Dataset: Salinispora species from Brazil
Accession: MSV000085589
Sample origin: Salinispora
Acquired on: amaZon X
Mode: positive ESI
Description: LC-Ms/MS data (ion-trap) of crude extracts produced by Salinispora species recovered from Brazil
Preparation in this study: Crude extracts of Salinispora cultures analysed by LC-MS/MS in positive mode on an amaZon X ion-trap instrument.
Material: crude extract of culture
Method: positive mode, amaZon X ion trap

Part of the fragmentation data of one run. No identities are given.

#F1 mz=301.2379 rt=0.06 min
222.052, 13
244.985, 100
254.928, 15
264.975, 55
272.199, 1
278.867, 12
282.209, 10
283.071, 29
286.992, 38
298.961, 12

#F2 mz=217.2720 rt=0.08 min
209.675, 8
209.929, 100

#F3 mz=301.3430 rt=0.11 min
228.206, 8
245.054, 47
265.054, 65
277.774, 14
282.055, 79
282.279, 75
285.336, 48
286.211, 100

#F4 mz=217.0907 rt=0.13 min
202.919, 100

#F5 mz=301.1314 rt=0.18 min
229.944, 81
245.011, 100
254.116, 11
274.023, 52
277.117, 7
277.930, 13
282.148, 25
285.085, 22
287.025, 7
299.147, 7

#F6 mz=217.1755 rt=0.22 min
217.055, 100

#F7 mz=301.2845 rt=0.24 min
245.027, 79
261.084, 8
281.961, 26
282.220, 21
282.890, 62
283.235, 35
284.836, 17
285.241, 12
287.054, 21
287.920, 100

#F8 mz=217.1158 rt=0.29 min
217.398, 100

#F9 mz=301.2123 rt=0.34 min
206.930, 25
241.115, 38
245.029, 100
259.211, 11
279.835, 21
282.027, 28
283.148, 14
286.866, 13
290.054, 34
297.960, 9

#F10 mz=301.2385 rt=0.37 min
207.991, 70
238.955, 7
244.991, 100
264.211, 61
285.336, 52
297.899, 58

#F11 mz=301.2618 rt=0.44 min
244.993, 73
282.272, 8
283.086, 100
285.335, 22
287.930, 55
288.962, 32
298.864, 11

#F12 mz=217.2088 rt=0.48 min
204.992, 94
214.336, 100

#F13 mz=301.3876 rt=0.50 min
216.930, 15
223.023, 16
232.898, 100
244.976, 54
246.117, 36
277.991, 32
282.085, 16
283.035, 88
285.304, 80
288.055, 44

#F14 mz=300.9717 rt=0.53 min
239.992, 21
244.989, 100
258.208, 20
282.741, 18
283.149, 21
286.149, 37
286.992, 48
299.210, 20

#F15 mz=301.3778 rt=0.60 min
244.973, 100
254.961, 94
268.147, 6
283.271, 4
288.836, 14
291.142, 4

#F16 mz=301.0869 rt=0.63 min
227.273, 35
243.022, 3
245.086, 22
262.959, 4
265.054, 17
280.961, 35
282.273, 100
283.151, 71
289.273, 15
290.180, 52

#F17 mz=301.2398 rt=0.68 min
209.054, 22
229.117, 30
245.031, 78
250.148, 100
256.055, 43
282.994, 22
283.867, 60
286.271, 18
288.930, 76
289.958, 13

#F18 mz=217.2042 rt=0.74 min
204.961, 100

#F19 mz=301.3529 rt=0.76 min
220.992, 73
231.086, 9
241.055, 13
245.077, 100
259.055, 33
283.071, 25
285.210, 27
287.023, 17
291.930, 25
298.993, 28

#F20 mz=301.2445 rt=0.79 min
203.051, 8
209.148, 62
239.833, 8
245.088, 100
246.927, 8
264.270, 9

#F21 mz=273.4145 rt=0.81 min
227.148, 91
252.977, 34
254.991, 27
259.054, 67
261.742, 100
262.867, 40

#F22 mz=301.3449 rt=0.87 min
215.992, 6
226.835, 6
229.899, 7
245.024, 100
264.962, 7
284.179, 9
286.054, 5
286.959, 44
287.081, 8
288.867, 29

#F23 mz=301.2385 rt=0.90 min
211.898, 46
245.001, 100
246.085, 20
257.958, 24
265.148, 43
272.054, 40
281.180, 28
282.210, 22
287.023, 57
299.054, 36

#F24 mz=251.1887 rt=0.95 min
206.928, 37
207.151, 75
232.992, 100

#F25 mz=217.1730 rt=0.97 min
205.023, 100

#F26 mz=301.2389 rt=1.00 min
245.077, 92
246.023, 11
264.929, 16
265.771, 9
278.955, 3
282.909, 100

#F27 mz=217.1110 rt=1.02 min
202.803, 100

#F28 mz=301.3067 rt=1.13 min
204.898, 17
244.942, 100
245.191, 1
272.116, 8
283.180, 37
286.914, 20
298.997, 22

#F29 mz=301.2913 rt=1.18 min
217.881, 22
244.972, 60
245.295, 41
264.929, 48
276.711, 46
282.179, 91
283.060, 100
285.259, 76
286.336, 43
287.023, 31

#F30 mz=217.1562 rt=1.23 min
203.023, 100

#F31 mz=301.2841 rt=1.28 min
213.960, 74
244.908, 100
254.117, 50
258.023, 34
264.145, 36
264.804, 43
278.023, 88
278.805, 28
282.179, 61
283.179, 43

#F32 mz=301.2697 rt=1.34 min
208.085, 6
229.961, 8
245.018, 100
245.200, 9
248.179, 23
264.898, 13
278.930, 9
281.148, 9
282.055, 13
286.992, 53

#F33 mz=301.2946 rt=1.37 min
241.148, 100
243.929, 37
244.992, 53
255.085, 15
260.960, 18
263.210, 17
263.898, 26
281.328, 5
283.158, 28

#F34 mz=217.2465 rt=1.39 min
207.460, 100

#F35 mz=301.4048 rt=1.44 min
244.945, 57
245.070, 9
254.304, 11
263.086, 100
264.907, 6
283.086, 16
284.241, 40
285.335, 73
286.992, 26

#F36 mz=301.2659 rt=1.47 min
245.030, 100
254.242, 56
262.861, 3
280.894, 97
283.179, 21
284.053, 6
284.279, 7
285.272, 16

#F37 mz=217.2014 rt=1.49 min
200.024, 21
211.117, 100

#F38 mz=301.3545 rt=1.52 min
237.117, 100
241.305, 21
245.028, 88
265.141, 78
273.023, 14
280.991, 22
284.086, 88
285.285, 20

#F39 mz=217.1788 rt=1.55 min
204.961, 100

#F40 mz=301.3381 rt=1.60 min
202.929, 21
216.992, 11
221.742, 26
228.117, 12
245.038, 100
246.023, 12
262.867, 13
264.117, 14
282.085, 13
283.148, 37

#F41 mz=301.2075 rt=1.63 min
222.959, 23
243.116, 29
245.029, 100
264.179, 43
277.835, 30
282.315, 63
283.054, 25
283.930, 26
286.117, 24

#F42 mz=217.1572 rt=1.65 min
202.771, 14
203.990, 14
209.242, 65
211.492, 100

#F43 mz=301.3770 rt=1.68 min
216.991, 15
243.086, 24
245.067, 100
284.179, 29

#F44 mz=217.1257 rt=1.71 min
207.085, 100

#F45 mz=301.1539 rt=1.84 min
216.054, 56
241.067, 55
247.242, 26
259.023, 100
280.086, 55
282.242, 59
283.114, 50

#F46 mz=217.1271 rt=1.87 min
209.210, 46
213.961, 100

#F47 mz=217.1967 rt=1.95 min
205.555, 100

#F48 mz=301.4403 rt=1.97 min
245.071, 60
264.928, 13
283.928, 28
285.131, 100
286.954, 3
290.055, 13
292.685, 47
297.744, 10
298.930, 6

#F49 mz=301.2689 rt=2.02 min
244.999, 100
263.210, 38
283.267, 33
286.054, 17
287.241, 32
298.959, 7

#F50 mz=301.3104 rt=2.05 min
238.119, 33
244.941, 74
245.102, 7
246.054, 32
263.023, 16
264.986, 21
295.711, 100

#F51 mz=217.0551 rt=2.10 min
204.991, 100

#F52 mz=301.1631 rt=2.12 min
224.086, 9
230.992, 23
245.055, 48
258.986, 2
281.773, 12
282.038, 39
285.054, 25
285.142, 3
287.024, 14
299.179, 100

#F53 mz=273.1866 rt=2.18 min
200.992, 59
213.930, 75
253.993, 100
254.294, 66
254.750, 15
255.234, 85
257.083, 25
270.137, 5

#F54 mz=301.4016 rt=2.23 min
212.054, 20
218.055, 39
232.992, 25
245.036, 100
259.898, 34
264.991, 52
283.117, 55
284.805, 37
285.835, 20
286.946, 18

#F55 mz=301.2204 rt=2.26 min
245.270, 8
259.116, 17
265.053, 17
268.023, 12
282.211, 100
285.242, 34
294.334, 9

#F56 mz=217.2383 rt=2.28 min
203.031, 9
204.053, 100

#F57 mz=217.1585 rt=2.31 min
211.236, 100

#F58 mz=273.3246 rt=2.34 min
217.961, 100
225.993, 28
229.929, 41
233.961, 39
249.993, 17
255.142, 10
263.116, 25

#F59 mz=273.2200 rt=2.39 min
245.116, 17
252.898, 24
254.179, 100
257.961, 30

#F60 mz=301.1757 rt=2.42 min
204.960, 33
241.055, 23
244.998, 63
262.992, 73
272.147, 20
280.898, 34
282.210, 20
283.048, 100
283.233, 15
289.055, 43
